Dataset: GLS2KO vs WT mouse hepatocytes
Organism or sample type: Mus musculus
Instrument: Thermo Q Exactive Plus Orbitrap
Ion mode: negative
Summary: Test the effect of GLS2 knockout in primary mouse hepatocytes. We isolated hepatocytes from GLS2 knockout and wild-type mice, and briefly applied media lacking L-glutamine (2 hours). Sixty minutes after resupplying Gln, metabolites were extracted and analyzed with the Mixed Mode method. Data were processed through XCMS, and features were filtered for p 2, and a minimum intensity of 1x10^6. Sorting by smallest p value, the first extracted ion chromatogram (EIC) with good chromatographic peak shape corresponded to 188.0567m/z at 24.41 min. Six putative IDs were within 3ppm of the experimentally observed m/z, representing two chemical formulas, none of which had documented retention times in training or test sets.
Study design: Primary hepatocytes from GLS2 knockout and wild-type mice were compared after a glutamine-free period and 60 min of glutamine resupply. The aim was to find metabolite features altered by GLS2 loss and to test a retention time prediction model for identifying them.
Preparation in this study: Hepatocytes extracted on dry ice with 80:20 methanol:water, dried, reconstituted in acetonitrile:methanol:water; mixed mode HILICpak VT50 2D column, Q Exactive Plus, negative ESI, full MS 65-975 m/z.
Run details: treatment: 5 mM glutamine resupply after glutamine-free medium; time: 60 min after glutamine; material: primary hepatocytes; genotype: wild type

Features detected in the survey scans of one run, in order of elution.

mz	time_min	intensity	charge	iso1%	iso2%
290.0050	49.43	4.4e5	-	-	-
82.9544	49.43	4.1e5	-	-	-
99.0498	49.46	1.5e6	-	-	-
98.8485	49.46	1.4e6	-	-	-
101.0497	49.46	4.8e5	-	-	-
100.8424	49.46	4.4e5	-	-	-
98.9628	49.46	2.8e5	-	-	-
373.9913	49.50	8.7e5	-	-	-
375.9883	49.50	5.5e5	1	6	-
299.9514	49.54	3.7e6	1	4	31
316.0218	49.54	1.5e6	-	-	-
313.9671	49.54	1.4e6	1	4	28
99.0498	49.54	5.7e5	-	-	-
220.8879	49.54	5.3e5	-	-	-
222.8850	49.54	3.4e5	-	-	-
98.8488	49.56	7.4e5	-	-	-
343.9779	49.60	9.4e5	-	-	-
345.9750	49.60	2.8e5	1	6	-
112.9859	49.66	7.0e5	1	2	-
127.0521	49.66	3.0e5	-	-	-
248.8439	49.67	2.9e5	-	-	-
126.7592	49.69	7.4e5	-	-	-
126.7592	49.77	6.5e5	-	-	-
356.8979	49.85	1.1e6	-	-	-
126.7590	49.92	8.2e5	-	-	-
127.0514	49.92	7.2e5	-	-	-
126.7598	49.93	2.7e5	-	-	-
362.7155	50.01	6.0e5	-	-	-
360.7158	50.02	6.5e5	-	-	-
126.7597	50.02	6.4e5	-	-	-
126.7601	50.19	5.2e5	-	-	-
127.0513	50.27	1.3e6	-	-	-
127.0515	50.46	2.1e6	-	-	-
328.9108	50.48	2.3e6	-	-	-
313.8918	50.48	9.9e5	-	-	-
369.9547	50.48	4.0e5	-	-	-
126.7591	50.50	3.2e6	-	-	-
126.8854	50.50	5.1e5	-	-	-
327.3003	50.50	3.6e5	-	-	-
127.0513	50.51	3.9e6	-	-	-
